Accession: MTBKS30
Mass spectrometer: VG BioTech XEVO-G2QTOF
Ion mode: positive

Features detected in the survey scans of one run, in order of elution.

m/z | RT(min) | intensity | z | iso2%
1108.168 | 6.28 | 1.8e2 | - | -
190.956 | 6.28 | 1.6e2 | - | -
969.417 | 6.28 | 1.4e2 | - | -
1082.760 | 6.28 | 1.4e2 | - | -
1289.689 | 6.28 | 1.7e2 | - | -
967.415 | 6.28 | 1.5e2 | - | -
253.179 | 6.28 | 1.4e2 | - | -
223.989 | 6.28 | 1.2e2 | - | -
169.980 | 6.28 | 2.3e2 | - | -
1108.030 | 6.28 | 2.1e2 | - | -
1105.613 | 6.28 | 1.9e2 | - | -
970.160 | 6.28 | 1.9e2 | - | -
113.016 | 6.28 | 1.7e2 | - | -
1263.028 | 6.28 | 1.6e2 | - | -
1108.305 | 6.28 | 1.6e2 | - | -
130.965 | 6.29 | 3.0e2 | - | -
968.010 | 6.29 | 2.3e2 | - | -
184.982 | 6.29 | 2.3e2 | - | -
1289.859 | 6.29 | 2.0e2 | - | -
1105.318 | 6.29 | 1.7e2 | - | -
188.956 | 6.29 | 1.5e2 | - | -
1108.899 | 6.29 | 1.5e2 | - | -
149.931 | 6.29 | 1.3e2 | - | -
1262.861 | 6.29 | 1.3e2 | - | -
1107.898 | 6.29 | 1.2e2 | - | -
169.122 | 6.29 | 2.1e2 | - | -
90.507 | 6.29 | 1.9e2 | - | -
1076.893 | 6.29 | 1.6e2 | - | -
972.383 | 6.29 | 1.1e2 | - | -
1082.446 | 6.29 | 2.5e2 | - | -
967.659 | 6.29 | 2.5e2 | - | -
1082.745 | 6.29 | 1.7e2 | - | -
1083.158 | 6.29 | 1.4e2 | - | -
708.403 | 6.30 | 1.3e2 | - | -
708.349 | 6.30 | 3.4e2 | - | -
1082.603 | 6.30 | 3.0e2 | - | -
423.291 | 6.30 | 1.9e2 | - | -
1112.875 | 6.30 | 1.9e2 | - | -
1256.552 | 6.30 | 1.5e2 | - | -
545.226 | 6.33 | 2.6e2 | - | -
111.520 | 6.33 | 2.1e2 | - | -
1113.024 | 6.33 | 1.5e2 | - | -
130.050 | 6.33 | 1.2e2 | - | -
199.988 | 6.33 | 1.2e2 | - | -
128.950 | 6.34 | 2.2e2 | - | -
1082.470 | 6.34 | 2.2e2 | - | -
967.905 | 6.34 | 1.3e2 | - | -
572.253 | 6.34 | 3.4e2 | - | -
1105.590 | 6.34 | 2.2e2 | - | -
1290.200 | 6.34 | 1.8e2 | - | -
565.152 | 6.35 | 3.3e2 | - | -
1106.035 | 6.35 | 3.0e2 | - | -
295.225 | 6.35 | 2.8e2 | - | -
1083.300 | 6.35 | 1.2e2 | - | -
186.953 | 6.35 | 2.2e2 | - | -
185.150 | 6.35 | 1.8e2 | - | -
121.101 | 6.35 | 3.3e2 | - | -
184.986 | 6.35 | 2.6e2 | - | -
295.230 | 6.35 | 2.5e2 | - | -
572.243 | 6.35 | 2.0e2 | - | -
1105.458 | 6.35 | 1.2e2 | - | -
1112.467 | 6.35 | 1.2e2 | - | -
1105.738 | 6.36 | 3.6e2 | - | -
544.233 | 6.36 | 3.1e2 | - | -
1105.872 | 6.36 | 2.1e2 | - | -
90.503 | 6.36 | 1.9e2 | - | -
1105.618 | 6.36 | 1.8e2 | - | -
147.931 | 6.36 | 1.5e2 | - | -
970.014 | 6.36 | 1.5e2 | - | -
171.146 | 6.36 | 1.2e2 | - | -
510.176 | 6.36 | 2.0e2 | - | -
1106.017 | 6.36 | 2.0e2 | - | -
182.986 | 6.36 | 1.7e2 | - | -
139.110 | 6.36 | 1.6e2 | - | -
197.153 | 6.36 | 1.2e2 | - | -
223.169 | 6.36 | 1.5e2 | - | -
275.201 | 6.36 | 1.5e2 | - | -
367.183 | 6.36 | 1.4e2 | - | -
158.004 | 6.36 | 1.3e2 | - | -
593.216 | 6.36 | 1.2e2 | - | -
1112.597 | 6.37 | 2.4e2 | - | -
1076.746 | 6.37 | 1.6e2 | - | -
1106.318 | 6.37 | 1.3e2 | - | -
1257.028 | 6.37 | 1.2e2 | - | -
1108.468 | 6.37 | 1.6e2 | - | -
967.655 | 6.37 | 1.4e2 | - | -
158.001 | 6.38 | 1.2e2 | - | -
1112.869 | 6.38 | 1.2e2 | - | -
1082.594 | 6.38 | 1.9e2 | - | -
499.229 | 6.38 | 1.8e2 | - | -
109.101 | 6.38 | 1.5e2 | - | -
1256.363 | 6.38 | 1.5e2 | - | -
969.268 | 6.38 | 1.3e2 | - | -
89.505 | 6.38 | 1.2e2 | - | -
516.269 | 6.39 | 2.6e2 | - | -
537.191 | 6.39 | 1.8e2 | - | -
1083.334 | 6.39 | 1.2e2 | - | -
481.219 | 6.39 | 2.5e2 | - | -
1083.047 | 6.39 | 1.9e2 | - | -
1289.518 | 6.39 | 1.8e2 | - | -
